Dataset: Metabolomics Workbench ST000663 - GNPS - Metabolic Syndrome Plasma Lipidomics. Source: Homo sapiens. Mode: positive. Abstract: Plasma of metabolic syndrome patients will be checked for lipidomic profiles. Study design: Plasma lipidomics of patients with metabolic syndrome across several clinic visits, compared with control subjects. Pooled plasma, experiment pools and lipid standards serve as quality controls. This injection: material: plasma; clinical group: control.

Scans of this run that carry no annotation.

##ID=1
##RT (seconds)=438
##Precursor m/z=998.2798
MZ           int
221.0811     2
223.0620     3
266.9964     3
281.0441     2
281.0516     8
341.0164     6
355.0702     30
359.0269     4
371.1009     35
429.0867     21
445.1047     3
445.1208     10
445.1429     1
503.1055     11
503.1307     3
519.1328     1
811.6774     2
963.2335     1
963.2468     6
998.2885     100

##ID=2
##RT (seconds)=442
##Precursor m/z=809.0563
MZ           int
184.0738     86
185.0767     4
580.5426     13
624.5676     6
625.5669     74
639.5858     4
667.5633     7
721.5612     9
748.5519     4
749.5648     100
788.6224     16

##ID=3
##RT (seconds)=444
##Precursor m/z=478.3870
MZ           int
88.1137      100
223.0678     2
355.2207     8
461.2914     6
478.3866     30

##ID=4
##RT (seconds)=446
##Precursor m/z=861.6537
MZ           int
125.0062     5
184.0743     100
185.0753     13
678.5352     12
678.5585     12
678.6010     8
760.5741     9
773.6454     9
774.6585     45
788.5947     30
802.5372     28
802.5734     26
803.6310     42
814.6378     88

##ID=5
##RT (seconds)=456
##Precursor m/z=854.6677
MZ           int
184.0737     13
262.0530     1
646.4492     1
792.5079     1
794.5593     1
794.6043     4
794.6223     2
794.6354     1
794.7039     2
795.5567     2
795.5821     1
796.6134     10
796.6430     4
821.6616     1
823.6522     3
824.6146     1
854.6609     100

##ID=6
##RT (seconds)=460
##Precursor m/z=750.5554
MZ           int
88.1137      13
184.0636     1
184.0748     1
185.0705     1
626.5905     2
663.4652     1
750.5569     100

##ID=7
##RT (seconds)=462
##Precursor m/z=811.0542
MZ           int
184.0723     12
605.5881     2
626.5881     13
627.5894     72
648.6310     3
750.5768     15
751.5764     100

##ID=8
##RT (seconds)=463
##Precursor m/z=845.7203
MZ           int
184.0732     20
666.6354     4
787.6636     100
828.6693     2
845.7154     14

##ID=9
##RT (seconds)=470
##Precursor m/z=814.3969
MZ           int
125.0002     3
184.0734     100
185.0777     3
795.6685     3

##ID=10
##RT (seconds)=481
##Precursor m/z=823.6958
MZ           int
640.5967     51
764.5875     100
821.0103     2

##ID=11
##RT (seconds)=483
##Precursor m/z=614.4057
MZ           int
313.2726     27
314.2779     34
315.2764     16
339.2898     17
340.2934     35
341.2972     16
577.5176     8
578.5198     100
579.5236     92
596.5510     3
597.5429     11

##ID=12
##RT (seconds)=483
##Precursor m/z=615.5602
MZ           int
121.1009     2
313.2764     11
314.2736     26
315.2815     13
316.2804     15
339.2849     6
340.2900     17
341.2966     17
342.2955     15
578.5099     5
579.5209     26
580.5240     100
598.5394     14
615.5585     35

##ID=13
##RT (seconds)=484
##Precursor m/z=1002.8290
MZ           int
149.0233     12
167.0346     4
261.1471     4
279.1592     7
313.2736     8
339.2887     7
391.2838     100
408.3113     3
577.5156     73
595.5332     6
612.5543     43
1002.8315    20

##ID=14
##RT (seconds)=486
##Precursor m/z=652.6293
MZ           int
59.0626      3
261.1089     1
337.2713     7
338.2913     2
339.2847     2
353.2643     1
355.2756     4
355.3213     13
407.3070     1
547.4706     2
557.4838     2
575.4846     2
603.5299     3
617.5461     48
622.4772     1
634.5299     1
634.6204     7
635.5577     1
652.6208     100

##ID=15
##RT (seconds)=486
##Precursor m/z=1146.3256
MZ           int
221.0851     1
223.0613     1
266.9973     1
281.0500     3
295.0990     1
297.0844     1
299.0623     1
341.0166     3
355.0689     13
359.0244     1
371.1017     13
415.0339     1
429.0869     11
445.1190     10
503.1002     1
503.1147     2
519.1315     1
519.1473     2
577.1204     1
741.1913     1
834.6675     1
835.1512     1
835.1713     1
835.6531     2
836.1685     1
873.1971     1
889.2524     1
1095.2499    1
1111.2635    5
1111.2992    8
1146.3217    100

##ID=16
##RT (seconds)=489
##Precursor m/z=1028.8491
MZ           int
149.0236     9
167.0323     2
279.1573     5
337.2761     2
339.2889     16
341.3047     3
391.2854     65
603.5344     100
621.5433     5
638.5714     64
1011.7575    2
1028.8417    23

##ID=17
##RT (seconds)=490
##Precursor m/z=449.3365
MZ           int
59.0636      100
449.3367     44

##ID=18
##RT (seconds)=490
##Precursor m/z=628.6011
MZ           int
177.1101     11
207.0299     3
223.0669     9
250.2525     25
262.2555     94
264.2692     35
282.2755     3
355.0519     4
355.0690     15
371.1019     30
415.2525     16
628.6088     100

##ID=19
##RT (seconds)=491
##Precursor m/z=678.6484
MZ           int
59.0631      87
184.0951     27
291.2278     17
678.6539     100

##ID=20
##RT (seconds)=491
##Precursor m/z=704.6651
MZ           int
59.0621      11
59.0692      4
184.0762     43
185.0826     28
589.5522     11
704.6708     100

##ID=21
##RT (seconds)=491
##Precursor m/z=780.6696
MZ           int
184.0740     49
250.2626     10
252.2666     14
264.2633     7
264.2730     34
361.2685     8
575.5217     21
597.4999     11
600.5914     16
603.5384     5
721.4741     42
780.6790     100

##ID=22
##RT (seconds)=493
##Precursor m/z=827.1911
MZ           int
184.0735     59
614.6134     4
632.6309     3
654.6111     14
655.6141     9
778.6044     37
779.6089     21
797.6454     4
797.6778     4
815.6995     100
816.6987     72
827.1844     63

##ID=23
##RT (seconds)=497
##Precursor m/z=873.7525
MZ           int
184.0729     17
815.6965     100
873.7480     13

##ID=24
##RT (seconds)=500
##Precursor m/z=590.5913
MZ           int
59.0616      20
200.2369     19
200.2478     6
236.2358     60
369.3427     9
369.3508     22
370.3578     9
371.3584     22
572.5861     32
573.4039     5
590.5914     100

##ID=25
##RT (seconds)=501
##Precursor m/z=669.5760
MZ           int
59.0619      26
279.0964     100
651.6656     8

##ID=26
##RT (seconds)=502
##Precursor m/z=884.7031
MZ           int
184.0708     3
184.0788     5
485.3649     2
636.6644     2
657.6093     2
695.6423     2
819.5830     2
824.5480     1
824.8885     1
825.5899     1
825.6299     10
826.6595     3
831.4194     1
848.5774     2
848.6031     2
854.6637     3
878.6885     9
884.7062     100

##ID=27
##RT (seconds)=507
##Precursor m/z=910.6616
MZ           int
184.0725     10
432.3450     6
432.3655     8
450.3652     6
492.3735     53
527.3107     5
552.4014     5
668.6664     3
785.3188     17
792.6299     6
845.5382     5
848.5922     3
850.3918     5
850.4680     6
850.5576     5
850.5923     5
851.6588     5
851.6743     8
852.6819     100
874.6554     5
875.7117     5
892.6722     6

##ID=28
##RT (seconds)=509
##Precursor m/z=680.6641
MZ           int
59.0633      17
264.2686     2
381.3015     1
439.1969     1
495.2608     10
551.3274     9
604.5986     6
607.3942     12
622.6158     1
661.3291     1
662.6220     1
662.6466     1
663.4498     39
680.6613     100

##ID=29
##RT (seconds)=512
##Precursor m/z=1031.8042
MZ           int
282.2781     58
306.2812     9
307.2957     2
308.2975     7
310.3115     29
391.2919     8
392.2892     3
578.5215     2
605.5410     4
606.5436     2
607.5088     17
611.5405     3
635.5358     41
640.5757     6
641.5809     6
746.5072     15
774.5524     2
774.5995     2
1011.5182    2
1014.7845    100
1031.8094    28

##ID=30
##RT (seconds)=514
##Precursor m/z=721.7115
MZ           int
59.0630      8
74.1008      23
149.0164     6
185.0770     7
236.2374     39
264.2653     32
296.2315     18
314.1475     18
323.2292     41
369.3453     25
370.3251     10
370.3458     20
370.3604     5
392.2931     51
580.5412     100
586.6011     56
604.5965     89
604.6234     15
606.5558     19
622.6096     42
622.6335     35
630.5860     32
630.6265     64
633.4670     6
661.5179     66
661.5620     26

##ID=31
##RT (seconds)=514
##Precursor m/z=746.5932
MZ           int
184.0745     9
282.2825     8
369.3546     10
430.3305     18
432.3492     6
448.3474     5
450.3623     3
605.5422     7
744.1530     2
746.5983     100

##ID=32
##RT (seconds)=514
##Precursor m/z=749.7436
MZ           int
69.0482      5
102.1291     38
184.0718     5
262.2578     9
365.2664     3
430.3359     5
432.3407     5
630.6104     20
632.6290     14
749.7427     100

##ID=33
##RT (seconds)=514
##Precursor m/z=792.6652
MZ           int
133.0663     1
184.0775     6
310.3107     10
311.3214     2
385.2860     8
402.1840     15
491.3593     3
493.3867     54
519.4050     21
577.4835     9
577.5327     6
603.5300     36
603.5720     6
605.5562     1
641.5486     9
651.5323     5
651.5486     7
733.5286     10
775.5939     3
775.6273     2
775.6501     3
792.6614     100

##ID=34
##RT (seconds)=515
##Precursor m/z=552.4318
MZ           int
135.1106     40
147.1195     21
159.1145     88
185.1297     24
197.1308     49
366.2904     100
391.2953     69

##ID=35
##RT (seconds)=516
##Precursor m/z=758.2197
MZ           int
147.0626     1
149.0451     1
207.0312     1
221.0842     3
225.0415     1
266.9977     1
281.0514     14
295.1009     1
299.0601     4
326.9668     2
341.0163     6
344.9758     1
355.0705     5
359.0273     2
415.0347     5
429.0891     10
475.0060     1
503.1052     12
741.1976     1
758.2189     100

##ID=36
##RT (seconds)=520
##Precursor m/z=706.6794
MZ           int
59.0629      10
184.0730     1
262.2530     1
278.2838     1
333.2775     3
339.2905     3
385.3562     1
407.3032     1
407.3154     1
409.3353     1
591.5731     1
601.5143     2
630.6221     6
648.6151     4
671.5547     5
689.5682     5
706.6796     100

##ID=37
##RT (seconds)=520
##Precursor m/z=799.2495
MZ           int
59.0634      12
113.1349     4
149.0237     16
167.0340     3
261.1434     10
391.2844     45
781.6752     7
799.2455     100

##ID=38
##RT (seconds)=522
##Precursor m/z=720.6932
MZ           int
59.0649      29
88.1146      4
149.0281     16
184.0740     27
205.0901     7
313.1456     51
330.1708     26
369.3529     17
391.2835     9
579.4999     8
579.5277     76
579.5501     34
605.5305     19
605.5635     12
660.6081     8
703.5586     8
720.6843     100

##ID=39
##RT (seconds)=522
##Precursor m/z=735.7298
MZ           int
88.1144      16
184.0719     10
250.2527     4
252.2655     3
264.2697     29
282.2798     4
313.2721     4
327.0800     2
418.3295     3
419.3379     17
436.3449     7
437.3367     5
441.0991     5
478.3497     4
584.5189     4
600.5813     3
600.6113     9
618.6125     100
630.6360     8
636.6277     48
644.6470     3
718.5215     3
718.5593     3
735.7312     75

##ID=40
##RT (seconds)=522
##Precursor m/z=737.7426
MZ           int
59.0631      3
60.0833      2
88.1137      8
102.1280     46
264.2686     2
265.2748     3
282.2788     2
432.2947     2
437.3559     2
449.2859     2
579.5319     9
612.2762     3
618.6205     8
619.6038     1
620.6060     2
620.6265     1
620.6365     5
636.6331     9
650.6504     7
702.5728     12
720.6113     8
737.7487     100
